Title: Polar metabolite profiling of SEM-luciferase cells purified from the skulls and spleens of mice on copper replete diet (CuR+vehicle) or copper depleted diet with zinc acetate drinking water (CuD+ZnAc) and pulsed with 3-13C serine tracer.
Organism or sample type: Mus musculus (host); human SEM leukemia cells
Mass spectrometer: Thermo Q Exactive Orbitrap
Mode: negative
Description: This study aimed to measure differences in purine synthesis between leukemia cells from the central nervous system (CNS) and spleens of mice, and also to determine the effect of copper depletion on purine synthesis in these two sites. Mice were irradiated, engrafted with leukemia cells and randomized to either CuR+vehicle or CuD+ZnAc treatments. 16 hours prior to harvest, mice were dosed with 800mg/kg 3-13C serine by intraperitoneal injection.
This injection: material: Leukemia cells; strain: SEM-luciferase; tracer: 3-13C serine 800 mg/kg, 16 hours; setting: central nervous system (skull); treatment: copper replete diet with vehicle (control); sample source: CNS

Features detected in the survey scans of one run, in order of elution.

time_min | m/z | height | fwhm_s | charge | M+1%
6.41 | 265.149 | 5.3e5 | 40 | - | -
6.41 | 298.157 | 4.9e5 | 68 | - | -
6.41 | 223.047 | 4.6e5 | 23 | - | -
6.41 | 276.073 | 4.0e5 | 16 | - | -
6.41 | 269.132 | 3.6e5 | 39 | - | -
6.41 | 278.061 | 3.3e5 | 21 | - | -
6.41 | 503.197 | 2.9e5 | 9 | - | -
6.41 | 223.025 | 2.6e5 | 13 | - | -
6.41 | 341.197 | 2.6e5 | 28 | - | -
6.41 | 263.042 | 2.1e5 | 11 | - | -
6.41 | 367.053 | 1.9e5 | 7 | - | -
6.43 | 135.945 | 2.1e6 | 67 | - | -
6.43 | 212.076 | 9.9e5 | 62 | - | -
6.43 | 283.069 | 5.4e5 | 10 | - | -
6.43 | 220.120 | 4.4e5 | 22 | - | -
6.43 | 205.072 | 3.9e5 | 11 | - | -
6.43 | 111.995 | 2.2e5 | 8 | - | -
6.44 | 369.100 | 8.8e5 | 17 | - | -
6.44 | 146.083 | 6.8e5 | 31 | - | -
6.44 | 575.109 | 5.9e5 | 13 | - | -
6.44 | 225.041 | 5.7e5 | 34 | - | -
6.44 | 122.025 | 5.1e5 | 98 | - | -
6.44 | 207.013 | 4.6e5 | 61 | - | -
6.46 | 257.031 | 1.1e6 | 17 | - | -
6.46 | 170.994 | 1.0e6 | 18 | - | -
6.46 | 260.049 | 5.9e5 | 29 | - | -
6.46 | 415.010 | 4.5e5 | 29 | - | -
6.46 | 159.078 | 4.2e5 | 15 | - | -
6.46 | 143.072 | 3.0e5 | 33 | - | -
6.46 | 183.000 | 2.9e5 | 28 | - | -
6.46 | 154.985 | 2.1e5 | 11 | - | -
6.46 | 404.046 | 2.0e5 | 20 | - | -
6.48 | 109.041 | 1.2e6 | 6 | - | -
6.48 | 132.057 | 1.2e6 | 6 | - | -
6.48 | 107.037 | 8.2e5 | 6 | - | -
6.48 | 222.099 | 7.6e5 | 21 | - | -
6.48 | 394.945 | 5.9e5 | 18 | - | -
6.48 | 159.067 | 5.9e5 | 11 | - | -
6.48 | 284.269 | 4.9e5 | 63 | - | -
6.48 | 257.971 | 4.4e5 | 9 | - | -
